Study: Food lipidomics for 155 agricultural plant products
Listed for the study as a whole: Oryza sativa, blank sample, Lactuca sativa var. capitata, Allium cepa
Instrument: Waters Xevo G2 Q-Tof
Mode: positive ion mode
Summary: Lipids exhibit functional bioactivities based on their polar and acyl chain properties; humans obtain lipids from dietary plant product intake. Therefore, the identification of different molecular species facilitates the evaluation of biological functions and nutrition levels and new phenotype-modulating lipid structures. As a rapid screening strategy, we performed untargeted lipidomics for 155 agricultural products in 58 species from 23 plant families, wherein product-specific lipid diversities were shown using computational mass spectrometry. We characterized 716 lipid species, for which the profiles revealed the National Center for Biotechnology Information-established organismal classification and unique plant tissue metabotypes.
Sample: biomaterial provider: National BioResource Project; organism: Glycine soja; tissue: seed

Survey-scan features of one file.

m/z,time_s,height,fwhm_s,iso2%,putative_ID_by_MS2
104.108,15,9.9e4,5,-,
579.149,15,1.1e4,9,-,
138.056,15,3.8e3,9,-,
291.086,17,5.5e4,7,-,C15H15O6+
433.112,17,1.7e4,9,-,
311.053,17,1.6e4,6,-,
175.119,17,1.1e4,8,-,
130.161,17,6.9e3,7,-,
151.098,17,3.4e3,8,-,
475.122,17,2.7e3,7,-,
139.041,17,2.6e3,7,-,
157.086,17,2.4e3,10,-,
289.071,19,2.3e4,9,-,
268.103,19,8.9e3,9,-,
197.118,19,6.5e3,10,-,
306.098,19,2.7e3,7,-,
255.066,21,5.2e4,7,-,
449.107,21,1.8e4,11,-,
271.061,23,1.4e4,7,-,
171.150,23,4.5e3,10,-,
205.145,26,2.5e3,5,-,
228.197,27,1.1e4,7,-,
279.156,27,2.4e3,2,-,
1069.551,31,2.6e3,5,-,
279.160,31,2.5e3,6,-,
227.128,34,2.8e3,21,-,
227.131,34,3.0e3,6,-,
924.502,36,3.6e3,11,-,
144.983,37,3.1e3,54,-,
923.498,38,6.6e3,10,-,
924.491,41,3.5e3,4,-,
227.129,41,2.8e3,23,-,
313.237,46,2.6e3,8,-,
211.134,63,2.5e3,38,-,
149.025,69,2.7e3,8,-,
279.159,72,3.9e3,21,-,
277.216,73,4.8e3,6,-,
316.284,77,5.4e3,5,-,
267.170,78,2.6e3,2,-,
279.159,79,1.1e4,8,-,
205.087,79,4.4e3,9,-,
149.024,80,6.6e3,9,-,
227.126,80,2.4e3,4,-,
518.323,84,6.0e4,5,6,LPC 18:3; C26H48NO7P [M+H]+
476.277,87,5.6e3,5,-,
227.129,87,2.8e3,62,-,
277.216,88,5.5e3,5,-,
279.162,90,4.7e3,3,-,
279.232,90,7.0e3,5,-,
295.227,90,5.1e3,9,-,
520.339,101,3.1e5,4,6,LPC 18:2; C26H50NO7P [M+H]+
542.320,101,7.7e3,4,7,
478.291,105,2.5e4,5,-,LPE 18:2; C23H44NO7P [M+H]+
500.275,105,2.8e3,4,-,
497.342,107,3.4e3,5,-,
279.234,108,2.9e3,5,-,
297.241,108,3.4e3,6,-,
322.274,109,1.1e4,3,-,
169.087,111,2.7e3,96,-,
504.323,111,9.4e3,4,8,
496.339,114,1.5e5,4,5,LPC 16:0; C24H50NO7P [M+H]+
518.323,115,3.8e3,4,-,
454.292,118,2.0e4,4,-,LPE 16:0; C21H44NO7P [M+H]+
476.277,118,2.4e3,4,-,
522.355,120,2.3e4,5,-,LPC 18:1; C26H52NO7P [M+H]+
353.269,122,1.2e4,4,-,
370.294,122,1.2e4,3,6,
375.252,122,8.5e3,4,-,
371.305,122,3.0e3,5,-,
391.228,122,2.5e3,5,-,
375.249,124,6.6e3,5,-,
336.327,128,3.0e3,4,-,
324.290,128,5.7e4,4,-,
346.270,128,3.6e3,5,-,
566.381,131,3.7e5,4,7,
588.367,132,6.2e3,3,-,
1060.680,132,3.9e3,3,-,
495.305,132,3.0e3,4,-,
512.333,132,1.2e4,4,-,
383.315,132,9.6e3,4,-,
517.288,133,2.4e3,3,-,
280.264,137,2.8e3,12,-,
300.290,140,6.5e3,4,-,
393.241,140,3.4e3,5,-,
372.310,141,2.2e4,4,-,
377.265,141,1.8e4,4,-,
355.284,141,1.7e4,4,-,
263.237,141,7.9e3,4,-,
337.274,141,4.9e3,5,-,
524.371,144,4.6e4,5,5,LPC 18:0; C26H54NO7P [M+H]+
256.264,145,1.9e4,4,-,
227.128,148,2.6e3,22,-,
326.305,148,8.1e3,3,-,
482.327,149,2.8e3,4,-,
354.338,150,2.5e3,7,-,
147.932,151,2.4e3,61,-,
279.159,151,2.7e3,26,-,
353.265,153,3.5e3,4,-,
563.552,154,4.9e3,3,-,
331.284,154,3.4e3,4,-,
